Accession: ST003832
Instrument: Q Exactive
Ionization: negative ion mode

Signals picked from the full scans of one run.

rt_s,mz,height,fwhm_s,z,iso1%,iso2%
358,419.069,2.9e5,20,-,-,-
358,415.063,2.7e5,24,-,-,-
358,351.022,2.7e5,25,-,-,-
358,72.993,2.2e5,24,-,-,-
358,208.986,1.6e5,34,-,-,-
358,128.982,1.2e5,15,-,-,-
358,86.033,1.2e5,42,-,-,-
358,353.037,1.2e5,32,-,-,-
358,484.095,1.1e5,15,1,24,-
358,407.029,1.0e5,30,-,-,-
358,397.010,8.0e4,32,-,-,-
358,87.045,7.9e4,40,-,-,-
358,313.005,7.9e4,14,-,-,-
358,190.008,7.6e4,9,-,-,-
358,367.042,6.3e4,18,-,-,-
358,206.068,6.1e4,12,-,-,-
358,325.019,6.0e4,21,-,-,-
358,199.013,6.0e4,9,-,-,-
358,461.025,5.8e4,16,-,-,-
358,539.054,5.7e4,13,-,-,-
358,131.026,5.5e4,15,-,-,-
358,565.052,5.4e4,17,-,-,-
358,351.058,4.9e4,14,-,-,-
358,89.026,4.6e4,10,-,-,-
358,366.058,4.5e4,18,-,-,-
358,114.936,4.4e4,9,-,-,-
358,374.067,4.4e4,34,-,-,-
358,361.040,4.2e4,24,-,-,-
358,162.013,4.2e4,13,-,-,-
358,264.161,4.1e4,4,-,-,-
358,179.020,4.0e4,13,-,-,-
360,129.015,2.0e5,16,-,-,-
360,129.059,1.3e5,21,-,-,-
360,173.002,1.1e5,13,-,-,-
360,94.030,8.0e4,30,-,-,-
360,255.013,7.6e4,33,-,-,-
360,251.018,7.0e4,30,-,-,-
360,235.027,6.5e4,12,-,-,-
360,237.026,6.0e4,6,-,-,-
360,336.035,5.8e4,39,-,-,-
360,233.019,5.1e4,4,-,-,-
360,164.057,4.0e4,6,-,-,-
360,233.125,3.7e4,6,-,-,-
361,287.005,1.5e5,19,-,-,-
361,217.036,1.4e5,52,-,-,-
361,178.044,1.3e5,110,-,-,-
361,275.041,1.3e5,30,-,-,-
361,157.051,7.1e4,15,-,-,-
361,163.080,6.1e4,7,-,-,-
361,101.036,4.7e4,12,-,-,-
362,201.089,5.3e5,18,-,-,-
362,359.024,8.7e4,39,-,-,-
362,179.057,7.0e4,36,-,-,-
362,112.999,4.3e4,12,-,-,-
364,138.020,1.1e5,229,-,-,-
364,123.902,8.8e4,190,-,-,-
364,292.068,8.0e4,6,-,-,-
364,207.015,7.9e4,24,-,-,-
365,228.052,5.1e4,12,-,-,-
365,408.061,4.3e5,15,-,-,-
365,373.064,2.8e5,55,-,-,-
365,148.044,2.2e5,28,-,-,-
365,427.055,1.7e5,25,1,20,-
365,129.015,1.6e5,10,-,-,-
365,163.018,1.1e5,4,-,-,-
365,387.019,1.1e5,29,-,-,-
365,361.023,9.6e4,7,-,-,-
365,123.057,8.7e4,30,-,-,-
365,181.012,7.9e4,36,-,-,-
365,166.044,7.9e4,28,-,-,-
365,174.041,7.6e4,30,-,-,-
365,273.073,7.2e4,47,-,-,-
365,426.071,7.0e4,21,-,-,-
365,537.055,6.7e4,4,-,-,-
365,343.030,6.6e4,42,-,-,-
365,599.021,6.2e4,4,-,-,-
365,112.004,5.9e4,54,-,-,-
365,143.035,5.2e4,27,-,-,-
365,171.067,5.0e4,18,-,-,-
365,237.026,5.0e4,4,-,-,-
365,316.069,4.8e4,3,-,-,-
365,201.041,4.7e4,12,-,-,-
365,401.102,4.2e4,13,-,-,-
365,188.021,4.2e4,9,-,-,-
365,210.983,4.2e4,7,-,-,-
365,259.010,3.9e4,4,-,-,-
365,274.057,3.9e4,4,-,-,-
367,129.031,1.3e5,99,-,-,-
367,163.081,6.8e4,9,-,-,-
367,623.093,6.2e4,27,-,-,-
367,126.020,5.7e4,9,-,-,-
368,173.070,4.8e4,12,-,-,-
368,360.027,4.3e4,6,-,-,-
368,436.092,4.1e4,4,-,-,-
370,96.009,4.4e4,18,-,-,-
371,405.030,9.3e4,46,-,-,-
371,127.040,4.9e4,7,-,-,-
373,347.044,4.6e4,30,-,-,-
373,163.078,6.2e4,7,-,-,-
373,423.040,5.7e4,47,-,-,-
373,112.999,4.2e4,7,-,-,-
374,129.014,9.6e4,11,-,-,-
376,163.018,1.1e5,12,-,-,-
376,162.970,7.1e4,15,-,-,-
376,172.958,5.9e4,9,-,-,-
376,188.021,4.2e4,8,-,-,-
376,355.076,4.2e4,39,-,-,-
377,683.116,6.3e4,24,-,-,-
377,162.041,5.6e4,15,-,-,-
377,157.062,5.0e4,11,-,-,-
377,316.037,4.7e4,21,-,-,-
377,185.112,4.5e4,24,-,-,-
380,232.047,5.9e4,13,-,-,-
380,173.002,4.1e4,14,-,-,-
382,71.014,4.8e5,15,-,-,-
382,357.058,1.9e5,57,-,-,-
382,380.053,1.7e5,60,-,-,-
383,191.030,7.4e4,6,-,-,-
383,125.036,4.2e4,17,-,-,-
383,114.936,3.9e4,39,-,-,-
386,377.035,6.3e4,42,-,-,-
386,134.046,3.9e4,12,-,-,-
388,163.018,1.2e5,36,-,-,-
388,130.993,4.3e4,33,-,-,-
389,129.015,7.7e4,17,-,-,-
389,112.999,4.4e4,62,-,-,-
389,189.041,4.0e4,6,-,-,-
391,165.029,2.1e5,96,-,-,-
391,189.022,4.5e4,21,-,-,-
391,122.025,4.2e4,33,-,-,-
392,361.059,1.3e5,20,-,-,-
392,369.015,7.9e4,18,-,-,-
392,362.055,3.9e5,30,-,-,-
392,351.039,2.3e5,39,1,11,-
392,317.033,1.4e5,59,1,13,-
392,261.043,1.1e5,6,-,-,-
392,333.063,8.0e4,17,-,-,-
392,291.054,7.6e4,20,-,-,-
392,310.051,7.4e4,18,-,-,-
392,266.999,6.7e4,43,-,-,-
392,333.028,6.6e4,16,-,-,-
392,433.081,5.3e4,13,-,-,-
392,129.059,4.5e4,9,-,-,-
392,191.090,3.8e4,26,-,-,-
392,374.055,3.7e4,5,-,-,-
394,380.065,2.8e5,32,-,-,-
394,218.104,9.1e4,17,-,-,-
394,159.015,7.0e4,38,-,-,-
394,315.034,5.8e4,41,-,-,-
394,163.082,5.7e4,5,-,-,-
394,96.009,5.2e4,14,-,-,-
395,178.051,1.0e5,42,-,-,-
395,591.065,4.4e4,52,-,-,-
397,126.020,8.8e4,23,-,-,-
397,162.969,7.4e4,11,-,-,-
397,200.105,5.4e4,27,-,-,-
397,335.063,5.0e4,18,-,-,-
397,308.052,4.4e4,29,-,-,-
397,174.041,4.2e4,17,-,-,-
399,185.082,5.5e4,35,-,-,-
399,363.058,5.5e4,24,-,-,-
399,109.041,4.9e4,8,-,-,-
399,273.025,4.5e4,6,-,-,-
399,459.027,4.4e4,17,-,-,-
399,381.069,4.2e4,28,-,-,-
400,350.043,5.6e4,37,-,-,-
400,163.032,1.1e5,18,-,-,-
400,164.072,7.1e4,27,-,-,-
400,152.981,5.1e4,51,-,-,-
400,145.010,5.1e4,6,-,-,-
400,243.013,4.6e4,21,-,-,-
401,390.983,5.0e4,23,-,-,-
401,394.054,3.9e4,15,-,-,-
402,199.023,5.5e4,23,-,-,-
403,307.049,5.1e5,30,-,-,-
403,393.049,3.0e5,21,-,-,-
403,334.060,2.7e5,21,-,-,-
403,306.052,1.3e5,8,-,-,-
403,465.051,1.3e5,18,-,-,-
403,305.068,1.1e5,17,-,-,-
403,809.129,9.0e4,36,-,-,-
403,303.034,7.7e4,26,1,19,-
403,163.080,7.7e4,41,-,-,-
403,407.046,7.6e4,34,-,-,-
403,443.069,6.9e4,15,-,-,-
403,379.059,6.6e4,46,-,-,-
403,453.051,5.9e4,17,-,-,-
403,129.024,4.9e4,12,-,-,-
403,352.070,4.1e4,14,-,-,-
403,145.020,3.7e4,6,-,-,-
403,368.057,3.7e4,11,-,-,-
406,71.014,4.4e5,23,-,-,-
406,134.046,1.9e5,20,-,-,-
406,171.042,5.3e4,30,-,-,-
406,621.078,4.7e4,26,-,-,-
407,305.100,3.7e4,17,-,-,-
408,163.032,1.0e5,8,-,-,-
409,306.065,4.1e5,15,-,-,-
409,377.035,4.3e4,6,-,-,-
412,290.070,5.3e4,19,-,-,-
